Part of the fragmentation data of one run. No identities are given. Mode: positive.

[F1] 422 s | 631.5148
1. 102.067:10
2. 127.142:8
3. 133.086:9
4. 238.174:9
5. 261.111:41
6. 311.276:9
7. 337.112:18
8. 409.127:21
9. 425.346:8
10. 428.121:9
11. 507.204:25
12. 508.211:11
13. 524.822:9
14. 622.947:18
15. 623.928:9
16. 628.508:9
17. 629.235:100
18. 629.913:8

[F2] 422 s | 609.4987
1. 133.085:40
2. 159.137:39
3. 163.077:100
4. 199.133:40
5. 267.157:87
6. 313.029:40
7. 329.055:37
8. 333.181:52
9. 395.377:71
10. 397.784:42
11. 419.216:37
12. 467.810:40
13. 595.438:39
14. 600.929:63
15. 601.148:37
16. 601.428:47
17. 602.460:40
18. 603.909:39

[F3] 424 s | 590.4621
1. 117.090:10
2. 133.085:16
3. 191.171:9
4. 289.172:9
5. 309.179:9
6. 329.307:12
7. 333.190:11
8. 337.103:30
9. 365.134:13
10. 397.241:9
11. 578.922:13
12. 579.405:19
13. 579.919:15
14. 581.387:25
15. 587.423:100
16. 587.928:75
17. 588.430:27
18. 588.924:16

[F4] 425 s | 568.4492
1. 131.068:8
2. 133.086:15
3. 251.134:18
4. 285.280:10
5. 289.174:11
6. 377.213:10
7. 420.243:9
8. 459.786:9
9. 556.905:25
10. 557.396:32
11. 557.900:13
12. 558.393:12
13. 559.381:15
14. 559.883:10
15. 565.408:96
16. 565.910:100
17. 566.414:40
18. 566.913:17

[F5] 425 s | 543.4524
1. 102.067:7
2. 133.087:26
3. 177.109:27
4. 199.134:8
5. 221.139:9
6. 235.137:7
7. 277.181:6
8. 286.213:7
9. 337.103:18
10. 370.741:9
11. 394.796:6
12. 534.883:100
13. 535.387:53
14. 535.890:32
15. 537.360:39
16. 537.868:23
17. 540.451:9
18. 541.398:8

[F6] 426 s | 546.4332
1. 133.085:12
2. 243.170:6
3. 265.159:7
4. 337.102:7
5. 372.293:6
6. 377.212:8
7. 512.803:6
8. 527.366:6
9. 534.882:24
10. 535.385:24
11. 535.891:11
12. 536.888:13
13. 537.366:23
14. 537.865:17
15. 543.327:8
16. 543.397:64
17. 543.899:100
18. 544.397:38

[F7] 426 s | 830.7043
1. 117.071:44
2. 121.106:39
3. 149.061:43
4. 157.120:67
5. 173.152:48
6. 175.138:50
7. 215.156:41
8. 249.163:43
9. 331.246:56
10. 365.137:59
11. 371.860:41
12. 447.291:43
13. 459.479:46
14. 634.016:43
15. 679.333:44
16. 774.111:44
17. 813.586:100
18. 828.846:43

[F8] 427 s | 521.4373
1. 122.064:6
2. 133.086:10
3. 221.138:12
4. 245.155:6
5. 276.152:7
6. 350.770:6
7. 377.212:8
8. 414.762:15
9. 415.769:7
10. 415.810:6
11. 491.376:7
12. 512.872:100
13. 513.370:60
14. 513.874:14
15. 514.377:8
16. 515.347:25
17. 515.851:16
18. 518.330:7

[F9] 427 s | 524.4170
1. 133.085:12
2. 144.078:19
3. 177.110:11
4. 285.272:14
5. 327.759:14
6. 414.757:15
7. 491.204:11
8. 491.852:14
9. 512.869:68
10. 513.371:73
11. 513.876:30
12. 514.374:13
13. 515.345:72
14. 516.347:16
15. 521.384:100
16. 521.885:81
17. 522.386:45
18. 522.884:24

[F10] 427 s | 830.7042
1. 99.082:37
2. 115.077:31
3. 121.100:42
4. 157.121:100
5. 171.094:30
6. 175.135:41
7. 215.164:62
8. 284.276:31
9. 293.055:30
10. 333.876:32
11. 373.114:31
12. 403.870:31
13. 465.331:32
14. 467.057:30
15. 501.013:30
16. 737.119:41
17. 813.603:70
18. 814.598:41

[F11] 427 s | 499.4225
1. 102.069:10
2. 133.084:22
3. 178.117:9
4. 232.125:9
5. 243.152:9
6. 285.274:10
7. 289.167:12
8. 315.207:8
9. 392.751:9
10. 393.250:11
11. 460.801:9
12. 490.858:100
13. 491.358:56
14. 491.859:23
15. 493.334:42
16. 493.833:48
17. 494.837:9
18. 496.335:9

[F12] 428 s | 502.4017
1. 133.086:15
2. 177.114:16
3. 221.137:11
4. 232.122:12
5. 384.235:10
6. 392.753:12
7. 396.225:9
8. 406.245:13
9. 481.280:10
10. 490.857:48
11. 491.362:51
12. 491.865:21
13. 493.337:51
14. 493.839:40
15. 494.341:11
16. 499.373:100
17. 499.871:74
18. 500.371:16

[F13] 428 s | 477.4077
1. 133.085:19
2. 134.087:7
3. 285.276:10
4. 289.166:10
5. 309.186:10
6. 362.223:7
7. 370.739:6
8. 371.231:16
9. 373.221:10
10. 374.217:6
11. 416.303:7
12. 460.329:12
13. 468.844:100
14. 469.348:56
15. 469.844:18
16. 471.321:49
17. 471.820:19
18. 472.327:9

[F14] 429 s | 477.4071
1. 133.088:8
2. 188.105:5
3. 210.114:6
4. 221.140:5
5. 241.250:6
6. 333.188:6
7. 337.103:4
8. 370.735:8
9. 373.215:7
10. 424.820:5
11. 460.329:7
12. 468.846:100
13. 469.345:38
14. 469.852:20
15. 470.360:5
16. 471.323:40
17. 471.824:14
18. 472.326:8

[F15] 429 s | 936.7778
1. 129.071:60
2. 133.082:60
3. 159.079:52
4. 163.053:50
5. 232.904:50
6. 309.182:63
7. 337.099:60
8. 365.136:77
9. 371.201:67
10. 381.048:50
11. 398.245:96
12. 553.979:50
13. 699.667:52
14. 708.424:50
15. 820.363:50
16. 911.278:52
17. 919.646:100
18. 920.647:96

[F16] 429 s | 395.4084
1. 91.056:23
2. 95.088:26
3. 107.088:21
4. 119.083:21
5. 131.083:24
6. 141.113:22
7. 145.101:63
8. 149.069:24
9. 151.140:22
10. 159.116:100
11. 173.130:38
12. 185.133:31
13. 241.193:30
14. 242.192:37
15. 247.229:22
16. 255.212:30
17. 289.287:25
18. 301.288:31

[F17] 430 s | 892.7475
1. 117.097:40
2. 133.091:44
3. 134.090:41
4. 135.116:37
5. 221.131:57
6. 227.127:33
7. 263.149:33
8. 285.286:86
9. 287.085:35
10. 338.184:35
11. 365.074:35
12. 365.141:40
13. 397.249:35
14. 432.282:35
15. 459.299:35
16. 875.629:79
17. 876.622:100
18. 883.913:37

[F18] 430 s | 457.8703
1. 133.084:23
2. 177.111:13
3. 276.162:15
4. 340.209:12
5. 349.223:14
6. 351.199:22
7. 351.709:14
8. 437.229:12
9. 438.311:13
10. 446.834:96
11. 447.334:74
12. 447.836:28
13. 448.335:11
14. 449.309:100
15. 449.812:49
16. 450.314:13
17. 455.345:27
18. 455.846:27

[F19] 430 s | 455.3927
1. 133.086:21
2. 141.112:13
3. 210.116:9
4. 239.144:9
5. 265.173:8
6. 285.280:14
7. 309.207:8
8. 330.308:9
9. 340.213:14
10. 351.068:9
11. 351.203:16
12. 438.313:11
13. 446.832:100
14. 447.173:9
15. 447.330:60
16. 447.831:28
17. 449.310:91
18. 449.812:58

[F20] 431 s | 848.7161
1. 117.093:25
2. 124.999:22
3. 133.089:38
4. 149.944:24
5. 177.111:39
6. 217.039:21
7. 221.138:33
8. 227.811:25
9. 285.273:29
10. 329.304:34
11. 354.223:21
12. 365.132:46
13. 366.987:22
14. 539.262:22
15. 573.347:23
16. 831.600:100
17. 832.613:86
18. 833.609:31

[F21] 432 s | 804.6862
1. 133.090:34
2. 161.114:38
3. 175.093:33
4. 181.084:40
5. 221.137:38
6. 256.137:30
7. 257.143:33
8. 283.184:37
9. 285.108:30
10. 285.269:33
11. 329.306:34
12. 361.259:30
13. 414.710:37
14. 427.126:33
15. 475.842:36
16. 762.279:33
17. 787.587:97
18. 788.571:100

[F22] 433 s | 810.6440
1. 121.034:48
2. 137.095:40
3. 151.117:38
4. 261.131:37
5. 276.886:35
6. 319.165:40
7. 333.183:37
8. 337.143:38
9. 338.114:37
10. 481.309:60
11. 483.208:35
12. 497.370:37
13. 701.508:37
14. 745.124:38
15. 789.589:37
16. 806.608:100
17. 807.617:77
18. 809.122:43

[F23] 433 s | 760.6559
1. 125.134:10
2. 133.088:37
3. 161.120:20
4. 177.111:32
5. 221.137:10
6. 283.180:10
7. 285.282:27
8. 309.191:22
9. 318.154:10
10. 329.307:18
11. 337.100:9
12. 353.219:15
13. 397.238:17
14. 547.335:16
15. 743.549:100
16. 744.552:38
17. 745.548:16
18. 746.560:12

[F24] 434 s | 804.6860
1. 105.032:45
2. 113.134:55
3. 119.091:53
4. 133.088:49
5. 155.087:45
6. 199.133:51
7. 226.187:55
8. 241.258:45
9. 243.952:53
10. 265.166:100
11. 365.159:68
12. 366.136:45
13. 394.792:45
14. 644.390:53
15. 787.584:55
16. 788.580:49
17. 789.591:81
18. 802.511:64

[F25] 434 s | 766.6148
1. 117.088:60
2. 133.086:29
3. 149.061:32
4. 171.995:32
5. 217.054:36
6. 244.076:28
7. 291.230:32
8. 337.095:53
9. 364.895:29
10. 411.199:28
11. 479.975:29
12. 523.324:29
13. 600.255:29
14. 701.466:31
15. 762.584:100
16. 763.604:51
17. 764.240:35
18. 764.591:36

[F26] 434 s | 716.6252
1. 102.071:9
2. 117.089:9
3. 133.085:35
4. 141.164:13
5. 177.113:43
6. 221.137:15
7. 231.190:7
8. 265.166:9
9. 285.277:17
10. 309.192:13
11. 329.303:19
12. 353.217:11
13. 373.330:8
14. 397.243:15
15. 503.312:10
16. 699.525:100
17. 700.527:40
18. 701.532:17

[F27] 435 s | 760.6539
1. 115.051:22
2. 117.092:21
3. 118.097:22
4. 131.066:24
5. 133.085:79
6. 255.139:24
7. 314.967:26
8. 329.304:36
9. 365.132:23
10. 367.182:24
11. 391.249:26
12. 417.216:22
13. 420.977:23
14. 450.307:23
15. 678.457:23
16. 743.549:100
17. 744.549:82
18. 757.583:24

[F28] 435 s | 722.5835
1. 163.109:43
2. 177.112:41
3. 190.125:53
4. 218.157:41
5. 258.197:49
6. 283.263:49
7. 329.311:49
8. 331.957:51
9. 361.236:39
10. 365.165:41
11. 382.116:37
12. 430.254:37
13. 466.963:39
14. 561.336:47
15. 700.539:47
16. 702.526:57
17. 702.593:39
18. 718.554:100

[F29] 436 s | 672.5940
1. 133.085:29
2. 163.076:13
3. 177.112:16
4. 221.136:13
5. 265.164:13
6. 285.278:21
7. 309.190:9
8. 315.125:10
9. 329.305:23
10. 337.109:9
11. 365.139:11
12. 397.239:8
13. 415.245:7
14. 459.277:9
15. 611.460:9
16. 655.499:100
17. 656.501:35
18. 657.510:12

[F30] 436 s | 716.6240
1. 162.123:13
2. 174.158:16
3. 175.133:13
4. 177.109:17
5. 221.138:17
6. 237.159:12
7. 265.169:15
8. 310.183:13
9. 318.225:13
10. 403.303:12
11. 420.324:13
12. 464.834:13
13. 503.302:13
14. 611.477:20
15. 640.571:15
16. 699.523:100
17. 700.520:52
18. 701.521:21

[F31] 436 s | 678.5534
1. 337.106:55
2. 338.113:12
3. 365.136:100
4. 366.142:23

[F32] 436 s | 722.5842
1. 117.099:42
2. 134.088:58
3. 215.038:58
4. 365.139:100
5. 379.153:31
6. 381.099:78
7. 382.128:49
8. 478.048:51
9. 629.673:49
10. 701.525:31
11. 705.495:44
12. 718.551:33
13. 718.935:44

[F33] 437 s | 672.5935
1. 133.086:23
2. 134.093:12
3. 163.075:17
4. 177.111:21
5. 219.126:12
6. 221.135:12
7. 222.145:9
8. 265.170:10
9. 285.280:27
10. 286.283:9
11. 309.192:8
12. 329.306:24
13. 330.310:9
14. 459.277:12
15. 612.472:8
16. 655.499:100
17. 656.508:46
18. 657.512:11

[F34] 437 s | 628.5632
1. 113.137:5
2. 127.148:6
3. 133.083:15
4. 177.115:16
5. 204.860:5
6. 221.137:7
7. 241.253:7
8. 265.169:12
9. 285.276:6
10. 286.281:8
11. 329.305:13
12. 415.254:21
13. 416.250:8
14. 524.430:6
15. 567.445:9
16. 611.474:100
17. 612.478:47
18. 613.479:14

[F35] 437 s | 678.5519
1. 337.105:50
2. 338.110:15
3. 365.136:100
4. 366.140:24
5. 367.146:8
6. 675.534:4

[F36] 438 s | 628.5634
1. 97.100:5
2. 133.086:18
3. 141.163:6
4. 177.111:23
5. 221.139:12
6. 222.140:6
7. 239.144:6
8. 241.255:6
9. 265.164:9
10. 266.167:7
11. 285.281:30
12. 329.304:12
13. 371.223:9
14. 415.254:17
15. 416.259:7
16. 611.471:100
17. 612.480:47
18. 613.476:16

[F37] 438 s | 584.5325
1. 125.134:7
2. 133.086:18
3. 177.112:14
4. 197.224:7
5. 221.137:11
6. 241.250:7
7. 265.161:21
8. 283.176:11
9. 285.277:16
10. 286.281:12
11. 329.305:16
12. 330.308:7
13. 353.206:6
14. 371.230:23
15. 567.447:100
16. 568.450:31
17. 569.453:11
18. 570.466:7

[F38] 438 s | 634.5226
1. 109.099:48
2. 149.093:50
3. 225.043:41
4. 225.082:41
5. 228.192:52
6. 229.070:63
7. 282.185:46
8. 296.934:52
9. 313.983:43
10. 337.101:100
11. 360.964:46
12. 365.151:48
13. 377.177:41
14. 419.326:41
15. 451.700:63
16. 501.133:41
17. 574.364:57
18. 631.490:43

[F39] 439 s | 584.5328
1. 133.085:14
2. 177.112:18
3. 178.117:6
4. 221.140:14
5. 241.251:5
6. 265.163:7
7. 283.177:6
8. 285.280:28
9. 286.285:4
10. 309.194:7
11. 329.306:14
12. 330.307:7
13. 371.230:19
14. 372.238:5
15. 479.396:7
16. 567.447:100
17. 568.449:39
18. 569.452:11

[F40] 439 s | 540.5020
1. 133.087:16
2. 177.111:10
3. 197.223:7
4. 221.143:11
5. 222.133:5
6. 265.165:8
7. 283.177:4
8. 285.278:16
9. 286.288:6
10. 309.196:5
11. 327.201:22
12. 328.197:4
13. 329.302:13
14. 435.366:4
15. 480.533:4
16. 523.421:100
17. 524.425:26
18. 525.430:6

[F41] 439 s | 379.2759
1. 101.866:4
2. 145.961:4
3. 157.030:7
4. 177.067:5
5. 178.077:5
6. 199.040:3
7. 202.076:4
8. 203.072:14
9. 204.082:14
10. 205.081:6
11. 232.075:40
12. 233.078:10
13. 237.230:4
14. 249.992:4
15. 250.086:100
16. 251.089:26
17. 270.110:4
18. 337.104:5

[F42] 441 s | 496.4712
1. 131.068:4
2. 133.087:32
3. 134.091:4
4. 141.166:6
5. 177.112:11
6. 178.117:5
7. 195.121:5
8. 197.227:3
9. 221.140:4
10. 222.133:3
11. 265.169:4
12. 283.176:35
13. 285.279:27
14. 286.281:5
15. 329.302:7
16. 337.101:4
17. 479.395:100
18. 480.396:32

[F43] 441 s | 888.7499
1. 115.077:57
2. 157.121:100
3. 175.137:38
4. 215.164:97
5. 232.192:62
6. 235.054:51
7. 251.055:54
8. 273.209:62
9. 313.272:54
10. 331.245:51
11. 378.220:76
12. 385.196:57
13. 387.964:57
14. 437.244:70
15. 531.199:54
16. 534.278:57
17. 851.582:43
18. 872.631:78

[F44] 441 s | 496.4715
1. 133.086:11
2. 177.111:9
3. 195.122:3
4. 221.139:6
5. 283.174:21
6. 284.178:5
7. 285.279:10
8. 329.306:6
9. 479.395:100
10. 480.397:26
11. 481.402:7

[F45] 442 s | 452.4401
1. 110.107:5
2. 133.086:18
3. 134.092:5
4. 177.113:24
5. 239.149:43
6. 240.155:9
7. 245.140:5
8. 285.278:14
9. 286.283:6
10. 299.255:5
11. 355.249:5
12. 365.135:7
13. 391.334:5
14. 413.374:5
15. 434.084:5
16. 435.368:100
17. 436.368:27
18. 437.375:12

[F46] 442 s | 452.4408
1. 125.128:4
2. 133.085:27
3. 151.095:4
4. 177.112:16
5. 221.137:7
6. 239.151:36
7. 240.153:8
8. 241.249:8
9. 285.277:10
10. 286.288:4
11. 329.302:7
12. 435.369:100
13. 436.372:43
14. 437.371:7

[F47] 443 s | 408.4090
1. 105.077:5
2. 107.071:6
3. 133.086:29
4. 177.111:13
5. 189.117:5
6. 195.124:63
7. 197.121:5
8. 241.248:5
9. 245.227:6
10. 285.279:8
11. 289.096:6
12. 307.252:5
13. 329.304:7
14. 351.053:5
15. 356.164:5
16. 391.341:100
17. 392.345:30
18. 393.351:7

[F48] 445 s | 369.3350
1. 244.098:27
2. 281.144:31
3. 367.140:100
4. 367.201:27
5. 367.239:41

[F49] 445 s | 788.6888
1. 117.093:45
2. 173.155:100
3. 175.135:75
4. 184.069:41
5. 231.194:49
6. 249.175:45
7. 289.236:65
8. 303.102:43
9. 337.198:41
10. 347.276:69
11. 365.140:80
12. 379.718:47
13. 428.142:53
14. 442.205:41
15. 703.558:47
16. 771.597:71
17. 772.587:55
18. 774.221:51

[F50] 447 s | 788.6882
1. 97.097:33
2. 117.092:36
3. 118.095:31
4. 173.156:100
5. 175.130:31
6. 231.196:63
7. 232.195:36
8. 235.185:31
9. 236.211:36
10. 365.134:55
11. 367.143:33
12. 387.792:34
13. 425.377:34
14. 476.329:33
15. 593.383:39
16. 697.359:33
17. 736.423:33
18. 771.577:59

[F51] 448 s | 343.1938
1. 105.033:54
2. 106.037:12
3. 133.104:7
4. 149.054:6
5. 158.118:6
6. 163.074:100
7. 164.078:23
8. 301.146:9
9. 307.193:6
10. 307.262:5
11. 311.193:7
12. 325.293:5
13. 327.286:5

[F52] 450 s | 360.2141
1. 105.033:35
2. 105.057:3
3. 106.036:4
4. 153.852:4
5. 163.075:100
6. 163.111:4
7. 164.078:13
8. 301.046:3
9. 353.229:3

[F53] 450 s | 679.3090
1. 337.105:39
2. 338.106:14
3. 365.136:100
4. 366.140:26
5. 367.145:4
6. 368.143:3

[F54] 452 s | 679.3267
1. 337.106:45
2. 338.108:7
3. 365.136:100
4. 366.139:24

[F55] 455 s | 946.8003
1. 157.122:100
2. 168.106:36
3. 215.165:80
4. 261.128:39
5. 273.205:67
6. 294.166:38
7. 349.260:34
8. 353.161:34
9. 366.146:38
10. 379.327:38
11. 390.298:39
12. 427.788:38
13. 735.113:39
14. 784.551:38
15. 928.493:36
16. 929.661:87
17. 929.709:52
18. 943.674:36

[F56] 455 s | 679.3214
1. 337.104:46
2. 338.108:14
3. 365.137:100
4. 366.140:33
5. 367.140:5

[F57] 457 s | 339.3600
1. 105.033:5
2. 163.076:9
3. 181.153:3
4. 337.104:100

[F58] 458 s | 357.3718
1. 105.034:32
2. 139.114:4
3. 161.183:6
4. 162.881:4
5. 163.076:100
6. 167.140:4
7. 183.109:4
8. 184.884:4
9. 191.184:5
10. 257.810:4
11. 285.726:5
12. 303.240:5
13. 303.297:5
14. 305.203:5
15. 313.205:4
16. 321.310:5
17. 331.226:4
18. 355.278:12

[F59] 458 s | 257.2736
1. 89.060:61
2. 103.074:63
3. 105.039:57
4. 107.086:82
5. 117.091:100
6. 118.096:42
7. 123.114:64
8. 125.096:49
9. 136.122:42
10. 137.133:36
11. 145.120:67
12. 153.127:55
13. 163.078:91
14. 173.151:45
15. 177.151:37
16. 181.158:52
17. 183.169:37
18. 238.902:42

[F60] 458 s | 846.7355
1. 107.051:28
2. 115.113:58
3. 117.095:34
4. 173.154:83
5. 175.159:30
6. 203.069:55
7. 210.115:32
8. 233.171:29
9. 275.195:28
10. 295.192:28
11. 307.238:29
12. 313.205:78
13. 331.215:59
14. 359.949:36
15. 493.277:34
16. 710.351:29
17. 829.618:100
18. 830.618:42

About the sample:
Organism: Homo sapiens
Mass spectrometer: maXis
Study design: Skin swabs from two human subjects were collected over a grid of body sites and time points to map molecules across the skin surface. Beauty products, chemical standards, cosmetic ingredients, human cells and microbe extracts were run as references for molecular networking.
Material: skin swab
Title: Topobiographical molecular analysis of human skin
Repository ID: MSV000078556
